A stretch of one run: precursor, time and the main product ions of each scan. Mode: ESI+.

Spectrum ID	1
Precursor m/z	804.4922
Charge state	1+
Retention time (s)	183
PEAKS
1. 89.0591|5
2. 132.0737|6
3. 133.0832|24
4. 191.1051|14
5. 225.1266|8
6. 230.1452|33
7. 243.2049|10
8. 390.2892|24
9. 402.2322|11
10. 610.0923|16
11. 795.8998|7
12. 804.4866|100
//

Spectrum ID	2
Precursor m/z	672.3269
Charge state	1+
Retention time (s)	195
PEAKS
1. 86.0969|19
2. 104.1058|3
3. 146.9830|28
4. 173.1547|5
5. 328.0686|3
6. 385.2696|9
7. 407.2580|18
8. 426.8893|5
9. 459.2821|3
10. 487.2141|5
11. 501.4069|7
12. 509.1989|11
13. 531.2520|49
14. 590.3220|100
15. 591.3220|7
//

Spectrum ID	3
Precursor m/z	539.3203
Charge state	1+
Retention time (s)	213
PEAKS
1. 184.0730|14
2. 233.0352|6
3. 310.9954|8
4. 457.2950|3
5. 522.3275|3
6. 539.3196|100
//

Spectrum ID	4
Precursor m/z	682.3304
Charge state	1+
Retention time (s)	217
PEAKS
1. 86.0940|8
2. 104.1065|24
3. 266.2462|7
4. 437.2022|23
5. 459.2490|53
6. 518.3224|100
7. 519.2070|18
8. 519.3289|27
9. 519.5735|4
10. 520.2068|4
11. 520.3112|8
12. 622.2493|9
13. 646.2558|8
//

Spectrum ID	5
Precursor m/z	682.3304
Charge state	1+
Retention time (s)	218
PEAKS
1. 104.1075|41
2. 215.1283|5
3. 437.2028|6
4. 459.2397|4
5. 518.3228|100
6. 519.2059|29
7. 519.3242|13
8. 600.3273|4
9. 622.3054|6
10. 623.3068|5
//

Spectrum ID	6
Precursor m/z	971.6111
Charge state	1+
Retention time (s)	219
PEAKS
1. 104.1037|3
2. 337.7604|4
3. 459.2476|3
4. 518.3206|100
5. 519.3245|11
6. 971.6126|17
//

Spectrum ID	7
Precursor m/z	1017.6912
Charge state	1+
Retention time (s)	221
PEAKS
1. 104.1053|9
2. 184.0727|34
3. 459.2463|8
4. 478.3340|3
5. 496.3398|59
6. 518.3232|2
7. 519.3270|3
8. 522.3552|39
9. 529.4052|3
10. 531.3169|5
11. 531.4069|8
12. 532.3342|3
13. 544.3460|2
14. 551.3854|7
15. 599.4316|7
16. 1017.6857|100
//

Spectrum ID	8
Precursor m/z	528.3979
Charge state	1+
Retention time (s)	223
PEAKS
1. 86.0949|5
2. 104.1067|91
3. 133.0831|4
4. 184.0720|100
5. 452.3132|4
6. 510.3799|7
7. 511.3866|42
8. 528.3937|53
//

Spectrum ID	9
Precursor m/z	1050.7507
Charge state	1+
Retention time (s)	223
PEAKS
1. 104.1062|38
2. 511.3742|6
3. 522.3544|28
4. 523.3511|5
5. 524.3594|13
6. 529.3984|22
7. 529.4464|4
8. 632.4899|12
9. 1050.7460|100
//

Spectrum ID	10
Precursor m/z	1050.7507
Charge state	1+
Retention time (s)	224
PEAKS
1. 86.0959|9
2. 505.2926|4
3. 518.1034|2
4. 522.3517|16
5. 528.3893|4
6. 529.4012|13
7. 544.3323|7
8. 705.4153|6
9. 1050.7487|100
//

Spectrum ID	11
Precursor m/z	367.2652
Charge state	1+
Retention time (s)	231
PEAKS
1. 189.1261|15
2. 311.1975|100
3. 312.2017|23
4. 367.2606|56
//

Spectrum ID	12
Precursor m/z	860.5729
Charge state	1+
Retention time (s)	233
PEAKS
1. 93.0680|8
2. 157.1008|5
3. 169.0978|4
4. 207.9990|4
5. 213.1615|8
6. 227.1769|3
7. 381.3169|5
8. 393.2773|5
9. 613.3474|4
10. 709.5562|48
11. 710.5576|11
12. 727.5671|100
13. 728.5690|30
14. 745.5803|13
15. 780.6226|7
16. 781.6219|4
//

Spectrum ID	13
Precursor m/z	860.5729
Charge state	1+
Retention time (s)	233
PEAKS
1. 165.1271|3
2. 251.1807|3
3. 311.2372|3
4. 329.2431|7
5. 709.5620|21
6. 709.6198|4
7. 727.5651|100
8. 728.5682|29
9. 745.5759|14
10. 746.5800|5
11. 763.5905|5
12. 780.6114|98
13. 781.6161|19
14. 794.3899|5
15. 807.5215|4
//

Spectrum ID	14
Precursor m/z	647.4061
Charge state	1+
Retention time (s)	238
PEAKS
1. 89.0563|15
2. 102.0620|10
3. 276.1896|11
4. 323.1924|43
5. 347.1944|53
6. 404.3461|6
7. 476.2220|5
8. 515.3491|9
9. 531.3109|16
10. 565.2007|4
11. 565.8827|6
12. 589.3637|7
13. 647.3984|100
//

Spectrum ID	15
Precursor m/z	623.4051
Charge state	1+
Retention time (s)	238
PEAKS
1. 323.1934|81
2. 324.1987|4
3. 526.8896|5
4. 605.2152|3
5. 615.4301|4
6. 623.4016|100
//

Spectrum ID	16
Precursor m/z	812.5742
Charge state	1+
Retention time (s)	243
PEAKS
1. 74.0696|4
2. 123.1175|4
3. 169.0996|4
4. 173.1353|3
5. 201.1650|5
6. 227.0814|6
7. 253.1978|4
8. 399.3207|4
9. 513.4289|7
10. 553.4680|3
11. 643.5433|4
12. 661.5553|54
13. 662.5611|9
14. 679.5677|100
15. 680.5696|23
16. 697.5757|13
17. 732.6086|3
18. 733.6147|4
//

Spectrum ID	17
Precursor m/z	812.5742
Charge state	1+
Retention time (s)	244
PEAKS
1. 643.5475|4
2. 661.5540|7
3. 662.5543|3
4. 679.5646|100
5. 680.5706|15
6. 697.5783|10
7. 732.6144|42
8. 733.6202|11
9. 733.7942|3
10. 759.5253|9
11. 812.5720|7
//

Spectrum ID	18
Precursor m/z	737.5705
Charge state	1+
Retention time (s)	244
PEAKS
1. 655.3861|10
2. 737.5709|100
//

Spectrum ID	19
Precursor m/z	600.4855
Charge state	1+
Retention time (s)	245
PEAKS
1. 119.0836|7
2. 135.0395|7
3. 215.1278|17
4. 297.9909|6
5. 311.2999|3
6. 312.2950|5
7. 367.2321|8
8. 415.2437|6
9. 600.4811|100
//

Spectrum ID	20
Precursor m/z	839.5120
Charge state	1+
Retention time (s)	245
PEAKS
1. 256.1206|8
2. 273.1447|10
3. 278.1475|11
4. 373.2114|11
5. 490.3339|9
6. 537.1600|13
7. 654.5571|8
8. 696.0150|7
9. 839.5074|100
//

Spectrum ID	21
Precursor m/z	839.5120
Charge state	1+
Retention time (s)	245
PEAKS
1. 373.2113|14
2. 489.2007|8
3. 703.4168|6
4. 704.5773|6
5. 821.5414|7
6. 822.6058|9
7. 839.5067|100
//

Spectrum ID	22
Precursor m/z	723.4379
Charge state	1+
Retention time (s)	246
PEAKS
1. 373.2125|55
2. 375.2880|5
3. 389.1800|2
4. 561.2286|2
5. 588.7257|3
6. 723.4341|100
//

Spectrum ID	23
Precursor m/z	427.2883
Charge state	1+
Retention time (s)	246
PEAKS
1. 137.0543|11
2. 151.1493|28
3. 324.3229|37
4. 427.2925|100
//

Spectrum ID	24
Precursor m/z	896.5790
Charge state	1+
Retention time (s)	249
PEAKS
1. 104.1059|13
2. 465.2350|13
3. 487.2795|20
4. 546.3529|100
5. 547.3582|10
6. 896.5789|4
//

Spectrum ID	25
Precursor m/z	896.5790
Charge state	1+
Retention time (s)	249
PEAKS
1. 149.0938|3
2. 487.2768|8
3. 546.3533|100
4. 547.3590|12
5. 547.7163|3
6. 896.5735|94
//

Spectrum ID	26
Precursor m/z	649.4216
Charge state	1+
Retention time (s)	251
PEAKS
1. 158.0860|10
2. 181.0817|23
3. 373.2069|37
4. 388.2053|13
5. 389.1788|7
6. 649.4132|100
//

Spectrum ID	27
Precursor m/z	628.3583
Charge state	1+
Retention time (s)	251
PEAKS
1. 104.1048|74
2. 128.0674|13
3. 133.0870|37
4. 197.1886|16
5. 299.1959|25
6. 415.2540|9
7. 440.3021|14
8. 465.2393|26
9. 466.2343|3
10. 487.2768|50
11. 546.3499|100
//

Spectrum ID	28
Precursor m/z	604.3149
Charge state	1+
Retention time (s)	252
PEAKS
1. 104.1041|5
2. 546.3517|100
//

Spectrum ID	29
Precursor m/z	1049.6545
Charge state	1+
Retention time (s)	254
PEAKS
1. 104.1065|8
2. 487.2779|14
3. 525.3659|5
4. 546.3497|29
5. 1049.6515|100
//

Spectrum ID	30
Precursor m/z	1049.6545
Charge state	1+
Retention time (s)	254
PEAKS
1. 281.1780|16
2. 546.3611|22
3. 547.3518|13
4. 836.1775|6
5. 1004.1091|19
6. 1049.6541|100
//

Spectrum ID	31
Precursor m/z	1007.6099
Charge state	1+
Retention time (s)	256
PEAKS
1. 95.0478|13
2. 167.9809|6
3. 323.1638|7
4. 461.2656|4
5. 465.2401|7
6. 504.3080|38
7. 505.3091|4
8. 526.2881|100
9. 526.3763|3
10. 527.2921|25
11. 954.6305|8
12. 1007.6071|24
//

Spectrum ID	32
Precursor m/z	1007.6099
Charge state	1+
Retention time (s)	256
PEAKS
1. 465.2358|4
2. 504.3084|32
3. 505.3079|5
4. 524.3759|4
5. 526.2875|30
6. 608.2910|3
7. 692.6901|5
8. 798.7077|3
9. 881.4396|22
10. 1007.6068|100
//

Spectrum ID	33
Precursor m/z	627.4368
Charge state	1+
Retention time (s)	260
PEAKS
1. 104.1044|5
2. 110.0672|5
3. 184.1677|7
4. 244.0588|3
5. 314.3386|5
6. 325.2101|87
7. 325.2688|9
8. 627.4316|100
//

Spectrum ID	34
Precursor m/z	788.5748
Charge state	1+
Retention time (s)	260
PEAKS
1. 90.0678|4
2. 161.1325|4
3. 227.1776|4
4. 239.2303|3
5. 271.2037|6
6. 381.3100|3
7. 619.5431|3
8. 637.5568|46
9. 638.5550|4
10. 655.5663|100
11. 656.5640|16
12. 673.5778|7
13. 708.6203|3
//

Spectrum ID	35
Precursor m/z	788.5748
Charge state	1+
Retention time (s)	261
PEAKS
1. 103.0123|3
2. 175.1491|5
3. 637.5540|9
4. 655.5650|100
5. 656.5677|18
6. 673.5803|12
7. 708.6125|32
8. 709.6227|3
9. 735.5192|4
10. 736.5252|4
//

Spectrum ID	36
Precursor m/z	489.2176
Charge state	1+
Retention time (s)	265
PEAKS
1. 104.9935|5
2. 111.1148|9
3. 183.0992|17
4. 209.0785|10
5. 221.1750|14
6. 264.9498|12
7. 325.2101|100
8. 357.1427|13
9. 453.2225|9
//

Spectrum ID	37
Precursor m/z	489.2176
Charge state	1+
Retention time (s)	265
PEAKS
1. 62.0593|100
2. 104.9923|19
3. 300.2597|96
4. 314.2763|20
5. 325.2081|83
6. 407.2112|86
7. 429.1967|65
8. 453.2217|32
9. 454.3408|15
10. 457.2052|26
//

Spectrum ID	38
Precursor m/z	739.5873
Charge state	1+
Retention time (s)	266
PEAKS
1. 184.0733|24
2. 197.0780|14
3. 419.1877|4
4. 536.3116|7
5. 609.2962|9
6. 739.5818|100
//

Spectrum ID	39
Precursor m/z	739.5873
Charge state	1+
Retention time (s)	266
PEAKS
1. 184.0723|22
2. 438.2307|19
3. 535.3005|12
4. 575.2108|5
5. 680.1185|4
6. 739.5886|100
//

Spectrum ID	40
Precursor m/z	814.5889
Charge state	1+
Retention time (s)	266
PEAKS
1. 89.0593|4
2. 133.0852|7
3. 147.1173|8
4. 213.1635|8
5. 381.3188|4
6. 399.3171|4
7. 443.7972|5
8. 645.5624|7
9. 663.5695|40
10. 664.5710|8
11. 681.5822|100
12. 682.0379|4
13. 682.5837|22
14. 699.5848|4
15. 717.6007|4
16. 761.5348|3
//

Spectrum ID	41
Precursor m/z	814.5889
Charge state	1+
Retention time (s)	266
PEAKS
1. 149.0936|3
2. 241.0411|5
3. 613.4798|3
4. 663.5650|20
5. 681.5814|100
6. 682.5862|13
7. 699.5886|10
8. 700.5889|3
9. 734.6285|51
10. 735.6375|10
//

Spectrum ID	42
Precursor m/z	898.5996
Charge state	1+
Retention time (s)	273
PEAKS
1. 184.0719|65
2. 898.5940|100
//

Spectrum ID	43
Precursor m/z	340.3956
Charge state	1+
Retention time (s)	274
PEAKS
1. 81.0694|8
2. 155.1427|15
3. 211.2071|13
4. 249.1077|11
5. 260.1641|11
6. 340.3930|100
//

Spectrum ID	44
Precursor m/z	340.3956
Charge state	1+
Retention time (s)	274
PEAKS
1. 60.0814|4
2. 67.0535|4
3. 73.0653|7
4. 149.1291|6
5. 191.1421|4
6. 340.3930|100
//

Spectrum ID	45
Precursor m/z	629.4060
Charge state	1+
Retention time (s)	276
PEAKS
1. 89.0604|26
2. 177.1116|28
3. 181.0086|31
4. 199.0212|100
5. 243.1544|12
6. 278.1765|10
7. 281.0500|52
8. 342.0190|23
9. 351.2255|31
10. 356.0686|56
11. 371.0967|19
12. 413.2134|28
13. 430.0684|9
14. 461.1348|5
15. 629.4078|74
//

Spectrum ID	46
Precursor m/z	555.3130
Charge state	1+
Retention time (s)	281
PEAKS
1. 126.9425|9
2. 223.0603|10
3. 229.1428|4
4. 265.1639|19
5. 465.2455|6
6. 491.3549|6
7. 539.7930|10
8. 555.3096|100
//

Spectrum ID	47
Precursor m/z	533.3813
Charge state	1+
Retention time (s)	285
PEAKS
1. 64.9768|10
2. 81.0325|20
3. 140.0825|8
4. 162.9977|5
5. 197.0744|12
6. 251.1236|43
7. 343.1761|26
8. 357.1445|17
9. 533.3800|100
//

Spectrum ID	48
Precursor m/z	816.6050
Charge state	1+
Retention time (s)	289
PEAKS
1. 74.0686|7
2. 125.0593|13
3. 184.0721|16
4. 206.1241|11
5. 213.1644|20
6. 253.1892|19
7. 294.9499|10
8. 529.4546|8
9. 566.7794|7
10. 570.5103|16
11. 582.5876|8
12. 665.5868|54
13. 666.5925|7
14. 683.5982|100
15. 684.5968|23
16. 737.6445|5
17. 743.2363|6
18. 771.4763|7
//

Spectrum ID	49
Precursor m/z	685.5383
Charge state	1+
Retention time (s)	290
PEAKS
1. 71.0859|8
2. 121.0623|6
3. 262.8293|6
4. 301.2147|4
5. 313.2068|5
6. 327.2270|100
7. 328.2326|17
8. 381.2924|6
9. 404.1760|5
10. 425.3247|7
11. 685.5380|11
//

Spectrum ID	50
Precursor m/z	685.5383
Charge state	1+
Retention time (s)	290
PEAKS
1. 239.1440|4
2. 327.1831|5
3. 327.2280|100
4. 328.2301|11
5. 403.2774|4
6. 632.4905|3
//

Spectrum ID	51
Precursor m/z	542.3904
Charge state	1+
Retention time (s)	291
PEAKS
1. 165.0921|8
2. 184.9822|7
3. 219.1753|100
4. 285.1498|9
5. 327.2012|3
6. 542.3947|7
//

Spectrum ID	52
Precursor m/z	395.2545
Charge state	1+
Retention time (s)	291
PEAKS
1. 117.0934|9
2. 133.0853|31
3. 239.1500|21
4. 379.3070|3
5. 395.2544|100
//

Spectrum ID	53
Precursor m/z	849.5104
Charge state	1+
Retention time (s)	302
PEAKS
1. 129.0537|5
2. 133.0998|3
3. 201.1626|6
4. 215.1824|3
5. 217.1931|6
6. 239.1434|6
7. 277.1912|3
8. 287.1651|4
9. 293.2229|3
10. 311.2389|11
11. 312.2400|4
12. 385.2726|100
13. 386.2769|27
14. 387.2888|3
15. 521.2639|5
16. 831.4921|8
17. 831.5671|6
18. 849.5019|33
//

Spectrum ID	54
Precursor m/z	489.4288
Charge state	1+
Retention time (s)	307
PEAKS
1. 62.0574|16
2. 101.0568|9
3. 165.0879|100
4. 179.1015|5
5. 181.0789|10
6. 321.1218|40
7. 377.1834|21
8. 378.1865|7
9. 400.2235|8
10. 403.3117|8
11. 428.3590|10
12. 429.3734|6
13. 453.2150|6
14. 489.4261|46
//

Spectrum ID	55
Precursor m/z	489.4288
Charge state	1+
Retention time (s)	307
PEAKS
1. 87.0390|6
2. 117.0649|3
3. 165.0881|100
4. 377.1844|22
5. 408.2140|12
6. 429.3717|5
7. 433.2476|28
8. 454.2196|16
9. 457.3263|4
10. 489.4239|80
//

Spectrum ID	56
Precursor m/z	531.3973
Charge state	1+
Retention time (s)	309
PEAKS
1. 89.0031|22
2. 97.1022|4
3. 115.0204|100
4. 255.2258|13
5. 329.1538|7
6. 329.2213|7
7. 474.4489|33
//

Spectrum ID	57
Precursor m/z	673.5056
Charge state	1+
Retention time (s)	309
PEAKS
1. 197.1315|14
2. 385.2706|5
3. 397.3162|7
4. 399.2501|9
5. 460.2884|15
6. 477.4860|11
7. 493.4836|26
8. 631.2755|5
9. 655.5273|13
10. 673.5003|100
//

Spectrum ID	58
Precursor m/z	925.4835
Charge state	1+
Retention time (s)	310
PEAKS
1. 233.1723|6
2. 286.9824|6
3. 653.4125|6
4. 858.5939|7
5. 907.6142|10
6. 925.4854|100
//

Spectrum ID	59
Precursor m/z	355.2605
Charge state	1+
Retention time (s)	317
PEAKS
1. 103.0712|7
2. 175.1486|14
3. 255.1324|18
4. 323.2336|2
5. 338.3389|3
6. 355.2555|100
//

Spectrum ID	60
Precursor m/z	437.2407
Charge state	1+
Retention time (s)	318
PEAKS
1. 104.9924|15
2. 135.0801|31
3. 323.1252|5
4. 353.3495|51
5. 353.4274|15
6. 355.2585|100
7. 356.2646|7
//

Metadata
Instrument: 6560 Q-TOF LC/MS
Study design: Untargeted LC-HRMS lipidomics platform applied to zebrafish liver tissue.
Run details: run type: pooled QC
Project: Lipidomics of zebrafish liver tissues
